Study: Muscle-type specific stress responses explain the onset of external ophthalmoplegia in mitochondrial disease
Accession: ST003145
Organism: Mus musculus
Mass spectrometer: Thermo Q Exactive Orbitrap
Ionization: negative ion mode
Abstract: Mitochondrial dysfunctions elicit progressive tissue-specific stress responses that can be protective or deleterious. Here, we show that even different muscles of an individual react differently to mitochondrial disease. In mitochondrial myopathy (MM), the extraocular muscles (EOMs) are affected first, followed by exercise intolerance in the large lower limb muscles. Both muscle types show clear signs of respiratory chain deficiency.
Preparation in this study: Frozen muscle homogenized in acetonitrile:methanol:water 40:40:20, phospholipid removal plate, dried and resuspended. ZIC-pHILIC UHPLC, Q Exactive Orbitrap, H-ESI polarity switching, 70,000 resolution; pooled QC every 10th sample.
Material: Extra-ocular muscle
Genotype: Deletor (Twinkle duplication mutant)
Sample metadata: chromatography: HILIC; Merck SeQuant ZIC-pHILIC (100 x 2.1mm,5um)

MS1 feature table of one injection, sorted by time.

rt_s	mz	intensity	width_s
256	162.023	2.0e5	8
256	100.986	1.2e5	7
257	61.006	2.7e6	5
257	197.059	1.5e6	10
257	103.040	1.5e6	12
257	60.988	1.2e6	8
257	60.942	4.6e5	34
258	113.036	2.6e5	11
259	115.040	2.6e6	12
259	129.056	5.4e5	54
259	213.078	2.2e5	8
260	172.098	6.4e5	10
260	249.090	2.9e5	8
260	91.649	1.3e5	19
261	60.980	5.4e6	13
261	145.051	1.0e6	8
261	159.030	2.5e5	13
263	353.146	8.1e5	13
263	117.020	1.8e5	25
263	189.041	1.6e5	6
264	96.970	2.6e5	38
265	119.072	2.4e6	20
265	204.067	5.0e5	9
265	60.021	2.8e5	36
265	143.035	2.3e5	20
265	257.139	2.3e5	13
265	90.028	2.1e5	19
266	241.217	1.5e5	23
269	60.981	5.1e6	9
269	212.002	1.9e6	14
269	128.066	2.0e5	11
270	60.989	1.3e6	9
270	154.087	1.8e5	19
270	111.009	1.5e5	18
270	103.004	1.4e5	9
271	61.006	5.3e6	6
271	99.046	4.0e5	15
272	309.113	2.6e5	21
272	325.108	1.7e5	13
272	169.098	1.2e5	11
273	57.975	4.9e5	9
273	131.071	3.2e5	21
273	117.056	1.9e5	18
273	187.061	1.6e5	6
274	88.012	2.3e5	18
276	61.006	2.0e6	6
276	86.025	2.4e5	15
276	297.244	1.3e5	8
277	60.981	4.9e6	4
277	61.006	4.3e6	4
279	437.214	9.4e5	13
279	102.056	1.9e5	15
281	145.051	1.3e6	20
281	92.975	1.9e5	9
281	72.009	1.7e5	14
284	281.099	4.3e5	20
284	129.092	2.4e5	28
285	60.980	5.5e6	6
285	61.005	3.1e6	4
285	60.988	1.7e6	9
288	62.997	5.7e6	18
288	61.006	5.3e6	6
288	110.976	1.6e6	16
288	330.087	6.0e5	13
290	107.061	5.9e5	29
290	218.098	1.9e5	7
290	153.019	1.5e5	11
291	180.034	2.2e5	23
292	215.129	9.2e5	26
292	130.051	3.4e5	18
295	143.071	1.5e5	11
297	61.006	4.6e6	5
298	129.074	2.1e5	14
298	426.287	1.7e5	13
299	62.997	5.5e6	19
299	134.047	2.9e6	7
299	111.020	2.4e6	13
299	117.020	3.5e5	16
299	417.117	2.8e5	23
299	159.066	2.0e5	11
301	189.004	3.0e5	9
302	223.119	5.5e5	14
305	163.061	2.9e5	40
305	91.040	2.6e5	32
307	166.018	2.0e6	18
307	102.056	1.6e5	23
309	259.155	1.6e5	20
311	199.170	1.4e5	8
312	135.044	4.9e5	21
313	62.997	5.2e6	6
313	103.041	1.8e6	22
313	59.014	1.3e6	63
313	134.088	1.8e5	12
315	266.089	5.2e6	16
315	533.186	1.1e6	8
316	89.022	6.3e5	16
318	362.088	3.4e5	13
319	89.002	9.2e5	8
320	94.991	1.2e6	17
320	89.028	7.0e5	5
321	89.022	1.2e6	6
322	196.029	8.0e5	19
323	239.044	5.2e5	25
325	181.051	1.2e6	27
325	73.030	1.7e5	12
326	60.991	4.4e6	7
326	315.085	5.0e5	19
326	285.074	1.8e5	14
326	117.056	1.5e5	16
327	143.071	1.4e5	16
328	178.018	4.5e5	21
329	89.002	1.7e6	7
330	60.980	4.7e6	6
330	60.988	1.0e6	9
332	89.003	2.0e6	8
332	160.062	3.7e5	30
335	89.002	2.6e6	11
336	62.997	4.8e6	27
337	60.980	4.4e6	7
341	89.016	9.2e5	5
341	89.019	6.9e5	7
343	60.996	8.2e5	9
343	60.989	7.4e5	7
346	115.040	2.0e5	8
347	188.046	8.9e5	28
347	71.014	7.5e5	27
347	187.038	2.6e5	18
349	89.047	4.7e6	20
352	89.002	5.3e6	16
352	89.048	3.9e6	19
352	221.012	4.4e5	13
353	112.052	2.1e6	18
354	91.029	5.4e6	23
354	179.056	1.2e6	14
354	253.129	3.7e5	16
354	292.140	2.8e5	26
355	186.046	2.4e6	29
356	89.028	5.7e6	13
356	87.009	1.3e6	23
357	60.981	3.7e6	6
359	61.006	4.1e6	7
359	60.988	1.2e6	11
359	89.017	1.0e6	20
359	243.124	3.3e5	7
360	115.040	3.4e5	16
360	289.141	3.3e5	21
360	145.051	2.3e5	12
360	117.056	2.3e5	16
361	135.066	5.1e6	5
361	61.006	4.6e6	6
361	101.025	3.1e5	42
361	96.970	2.6e5	134
367	252.066	3.8e5	7
367	86.025	1.8e5	19
368	94.981	7.6e5	13
368	339.051	5.7e5	12
368	147.045	1.8e5	9
370	91.040	4.0e6	5
370	306.058	3.5e6	16
370	60.980	3.3e6	6
370	328.045	6.1e5	15
370	244.066	4.0e5	18
370	236.005	3.7e5	16
371	435.090	6.2e5	28
371	413.087	2.0e5	13
373	62.013	2.7e5	25
374	87.045	3.1e6	7
374	119.035	6.2e5	19
374	225.098	5.6e5	14
374	487.132	3.3e5	16
374	408.142	3.2e5	19
375	62.997	5.6e6	35
375	111.020	4.7e6	12
375	243.062	3.6e6	20
375	196.083	1.6e6	20
375	179.056	1.3e6	19
375	198.062	7.1e5	14
375	195.087	4.6e5	7
375	342.122	2.6e5	14
375	360.072	1.3e5	7
376	169.018	2.1e6	14
377	103.041	1.2e6	18
377	154.087	1.8e5	9
378	129.019	2.7e6	11
378	85.030	1.0e6	23
378	271.140	4.4e5	14
378	171.043	4.1e5	16
380	59.014	5.6e6	21
380	152.002	3.4e6	13
380	58.006	4.1e5	14
380	116.036	1.7e5	22
380	248.071	1.7e5	7
381	112.024	2.0e5	21
381	69.035	1.8e5	15
382	237.092	1.4e6	19
382	135.062	6.0e5	7
382	72.993	5.0e5	21
382	372.105	3.5e5	21
382	115.077	2.9e5	119
383	481.161	5.6e5	12
383	279.126	3.0e5	18
383	130.023	2.6e5	26
383	140.986	1.9e5	19
383	137.073	1.8e5	16
384	126.905	1.5e6	13
384	71.014	1.2e6	21
384	100.054	2.2e5	12
384	59.014	2.2e5	8
385	89.003	2.7e5	18
385	102.057	1.5e5	19
387	129.019	3.0e6	35
387	147.066	2.6e5	23
387	239.140	1.4e5	11
388	192.023	5.5e5	28
388	193.024	1.8e5	15
389	122.976	4.2e5	26
389	199.170	1.8e5	9
390	264.109	2.6e5	13
390	379.101	1.8e5	15
391	115.040	2.2e5	18
391	143.902	2.0e5	13
392	61.006	5.6e6	18
392	60.980	3.7e6	12
392	60.990	1.4e6	11
392	86.025	1.7e5	9
395	60.955	2.1e5	22
396	102.056	1.8e5	16
397	335.079	2.9e5	20
397	101.025	2.7e5	16
398	155.010	3.2e5	23
399	201.113	7.2e5	39
399	136.028	3.1e5	15
401	147.030	2.6e5	56
402	100.053	4.5e5	20
402	156.013	2.3e5	26
403	213.078	1.7e5	9
404	189.088	2.7e5	24
404	75.009	2.3e5	14
405	60.988	1.5e6	5
405	60.999	6.7e5	10
405	264.074	4.1e5	13
405	129.092	2.2e5	22
406	217.083	3.4e5	14
406	91.649	1.1e5	13
408	357.089	3.7e5	22
408	116.072	1.8e5	12
408	143.071	1.6e5	8
410	60.995	3.9e6	5
410	61.006	2.4e6	8
410	60.996	2.0e6	7
410	73.030	1.7e5	10
411	61.006	4.9e6	6
412	103.015	3.7e6	8
412	193.072	8.7e5	20
413	59.025	3.1e6	8
415	235.082	1.5e6	21
416	61.056	2.7e5	82
416	213.079	1.9e5	20
416	61.031	1.8e5	26
417	60.988	1.3e6	8
417	86.025	1.7e5	23
418	103.015	4.0e6	7
418	195.045	2.3e5	27
418	61.018	1.9e5	26
420	130.087	5.0e6	7
420	129.019	3.5e6	21
420	59.025	3.5e6	13
420	144.030	2.8e5	21
420	182.049	2.0e5	13
420	79.958	1.3e5	14
422	202.109	1.6e5	9
424	135.066	5.0e6	8
424	126.020	1.9e5	16
424	143.902	1.5e5	26
425	60.980	5.0e6	19
426	60.980	1.7e6	10
426	116.072	2.3e5	17
430	143.046	1.9e5	22
431	60.022	2.0e5	28
433	383.047	3.7e5	20
433	171.139	1.5e5	8
433	129.092	1.3e5	7
434	317.019	9.1e5	12
434	156.013	1.7e5	5
436	61.006	4.9e6	7
436	146.046	8.4e5	27
436	143.108	4.3e5	90
436	187.073	2.0e5	24
437	60.988	1.8e6	12
438	79.958	1.9e5	14
440	119.035	3.9e5	23
441	60.998	1.5e6	13
443	91.029	2.9e5	9
443	164.065	2.2e5	9
444	115.004	6.0e5	24
446	129.019	2.6e6	10
448	189.041	4.4e5	19
448	156.013	2.0e5	14
450	60.989	1.4e6	15
450	202.109	7.7e5	22
450	158.119	5.9e5	20
450	204.088	4.1e5	17
450	60.942	3.9e5	28
451	59.014	2.0e6	150
451	103.015	9.8e5	23
451	160.098	7.1e5	20
451	171.139	1.7e5	10
452	264.109	6.9e5	17
454	241.217	1.8e5	8
457	86.025	2.2e5	24
458	122.976	1.6e5	27
459	61.006	4.6e6	16
461	470.189	4.6e5	19
461	185.022	3.6e5	10
461	101.025	2.4e5	55
461	72.009	1.9e5	20
462	117.020	1.8e5	17
463	75.009	2.1e6	20
463	116.072	5.0e5	21
465	178.072	8.7e5	16
465	147.030	2.6e5	9
466	267.088	3.5e5	8
467	385.156	1.9e5	6
468	115.004	9.9e5	33
468	179.056	2.1e5	38
469	136.070	2.6e5	22
469	803.238	2.3e5	8
469	60.010	2.2e5	8
470	535.154	3.8e6	14
470	384.153	7.4e5	14
470	102.056	2.5e5	31
470	59.997	2.2e5	7
470	149.045	1.9e5	7
470	652.235	1.4e5	7
472	132.030	5.1e5	14
472	59.464	1.5e5	9
473	268.070	7.2e5	13
473	266.956	2.1e5	16
473	136.028	1.8e5	17
474	148.044	3.1e6	14
475	163.061	2.5e6	21
475	150.040	2.5e5	10
476	162.077	3.1e5	31
476	156.013	2.2e5	57
480	60.980	5.6e6	13
480	137.036	7.4e5	19
480	467.118	3.6e5	17
483	391.065	4.4e5	13
483	103.040	1.9e5	20
483	241.217	1.1e5	7
483	289.141	1.1e5	13
487	217.108	2.1e5	22
490	171.066	6.8e5	19
490	169.098	2.2e5	7
491	117.020	2.0e5	12
493	60.980	3.0e6	7
494	60.010	2.8e5	8
494	351.071	2.7e5	12
494	91.029	1.2e5	14
495	60.981	4.2e6	7
495	60.998	1.4e6	13
495	60.988	1.2e6	7
496	203.083	4.1e6	15
497	61.012	3.6e5	14
497	136.070	1.3e5	13
498	152.996	1.1e6	14
498	136.040	7.0e5	12
498	86.025	1.5e5	23
500	343.053	2.5e5	18
501	175.072	1.7e5	18
501	303.060	1.5e5	9
502	152.023	2.8e5	14
504	149.046	1.9e5	12
504	199.170	1.5e5	8
505	163.061	3.1e6	16
505	59.996	3.2e5	111
507	105.019	3.1e5	8
508	187.098	6.0e5	49
509	61.005	3.8e6	6
509	196.029	8.9e5	29
509	103.040	1.6e5	9
510	222.098	2.7e5	35
514	91.649	1.4e5	20
516	242.078	1.4e6	13
516	105.020	6.2e5	16
517	110.036	1.6e5	11
518	60.988	1.4e6	8
518	216.099	6.8e5	22
518	254.015	1.7e5	11
518	169.098	1.7e5	8
521	129.092	1.3e5	8
523	116.072	3.0e6	5
523	75.009	2.0e5	20
523	149.046	1.9e5	16
524	60.998	1.6e6	6
525	61.006	5.2e6	9
527	243.062	5.8e5	13
527	190.036	2.0e5	9
527	199.170	1.8e5	11
529	116.072	5.7e6	13
